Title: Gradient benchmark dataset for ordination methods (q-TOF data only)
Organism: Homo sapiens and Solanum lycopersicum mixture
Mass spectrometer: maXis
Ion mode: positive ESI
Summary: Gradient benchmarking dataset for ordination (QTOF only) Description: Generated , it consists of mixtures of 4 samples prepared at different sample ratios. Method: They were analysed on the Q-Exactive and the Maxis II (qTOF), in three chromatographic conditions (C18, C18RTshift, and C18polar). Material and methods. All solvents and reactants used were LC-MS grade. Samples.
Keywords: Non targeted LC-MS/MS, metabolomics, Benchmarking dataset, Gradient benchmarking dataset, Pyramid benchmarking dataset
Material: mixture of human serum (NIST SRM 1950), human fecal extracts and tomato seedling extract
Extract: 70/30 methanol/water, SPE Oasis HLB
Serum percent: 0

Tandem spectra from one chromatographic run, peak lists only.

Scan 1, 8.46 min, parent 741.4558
mz,intensity
685.441,35
684.435,33
683.434,100
580.334,53
579.341,61
545.388,37
339.221,27
335.261,93
325.227,45
285.170,32
285.102,59
211.134,56
178.088,36
147.085,27

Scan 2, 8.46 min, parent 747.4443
mz,intensity
745.442,8
744.446,20
585.371,6
582.413,6
521.304,12
520.295,19
519.295,100
498.333,7
470.210,10
469.207,31
375.293,7
358.282,8
357.279,32
339.266,25
337.274,7
335.262,8
285.100,7
261.222,9
251.117,8
243.082,8
211.132,8
189.156,8
183.058,6
147.112,7
101.021,7
95.085,6
94.076,6
91.052,8

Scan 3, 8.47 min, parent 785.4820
mz,intensity
664.382,24
505.275,10
503.338,16
471.166,11
449.252,59
431.246,15
363.258,14
355.253,10
312.109,15
307.225,11
299.245,12
271.161,11
271.116,11
184.072,100
180.089,10
179.096,10
161.137,12
155.070,12
86.097,12

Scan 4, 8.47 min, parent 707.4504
mz,intensity
546.385,15
545.383,44
543.366,8
429.213,14
395.231,7
369.243,10
355.168,10
336.261,21
335.258,100
307.222,8
286.121,8
285.170,30
267.159,9
261.218,10
249.143,7
247.203,9
229.138,12
212.134,17
211.133,76
193.122,54
184.073,10
175.114,21
159.118,12
149.128,11
147.118,11
147.082,8
135.114,20
119.083,7

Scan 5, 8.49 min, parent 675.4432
mz,intensity
398.144,13
363.245,16
292.221,19
291.231,68
248.209,17
247.205,100
191.099,24
191.015,13
179.109,13
177.112,13
174.139,14
165.094,26
149.094,39
147.071,35
135.115,14
135.079,15
121.063,29
103.038,98

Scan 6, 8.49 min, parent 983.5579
mz,intensity
936.377,73
707.359,74
529.402,100
487.350,88
311.066,80
205.106,92
173.081,74
111.045,82

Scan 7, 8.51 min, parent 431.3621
mz,intensity
325.326,5
297.213,2
281.226,2
271.204,2
219.136,2
205.122,21
203.112,4
193.120,3
192.110,6
191.105,55
177.093,8
165.087,5
163.110,3
159.115,3
152.079,7
151.074,100
149.091,4
135.080,3
123.077,7
109.100,3
95.087,3

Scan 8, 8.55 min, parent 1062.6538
mz,intensity
764.471,30
763.464,34
763.406,33
745.381,72
640.483,50
639.484,91
622.035,46
619.295,31
553.273,84
525.374,28
486.148,35
485.168,86
479.135,34
467.150,35
380.681,27
375.114,31
357.232,100
345.236,49
339.121,30
335.190,47
323.115,27
317.182,31
309.099,39
299.121,27
293.059,43
267.092,46
155.068,41
109.027,37

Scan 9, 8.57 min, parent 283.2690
mz,intensity
247.239,14
205.195,9
191.179,13
181.157,11
177.163,13
163.148,15
153.128,13
149.132,45
139.111,25
136.119,11
135.115,83
125.095,12
123.115,8
121.101,76
111.078,23
110.105,7
109.101,46
108.089,10
107.084,100
97.099,25
97.065,42
95.084,56
94.071,6
93.069,45
91.053,20
83.085,14
81.068,18
79.052,7

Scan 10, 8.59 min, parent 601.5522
mz,intensity
284.266,14
283.263,67
266.256,20
265.252,100
248.245,15
247.242,76
227.200,7
223.205,6
213.185,9
209.189,11
199.168,10
195.174,14
191.179,14
185.153,9
181.158,16
177.163,16
171.137,8
167.142,15
163.147,18
157.122,7
153.126,17
149.132,19
139.111,15
135.116,17
125.095,11
121.100,9
109.100,7
97.100,7

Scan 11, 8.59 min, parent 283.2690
mz,intensity
247.241,12
191.178,15
177.163,20
163.147,24
153.127,14
150.137,9
149.132,43
139.110,21
136.119,7
135.115,86
125.094,25
123.115,10
122.104,10
121.099,83
111.114,11
111.080,33
109.100,46
108.086,8
107.084,100
105.067,14
97.100,38
97.063,45
95.084,62
93.068,70
91.053,31
83.084,9
81.068,13
79.053,9

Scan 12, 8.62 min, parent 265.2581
mz,intensity
248.252,9
247.242,17
191.179,12
179.175,9
177.166,9
163.148,21
153.125,9
149.133,29
147.119,6
135.116,76
125.095,12
123.115,16
122.100,7
121.101,100
111.078,17
110.103,11
109.100,66
109.063,7
108.088,7
107.085,81
105.070,14
97.099,19
97.064,9
95.084,57
93.069,60
91.052,34
81.067,17
77.040,10
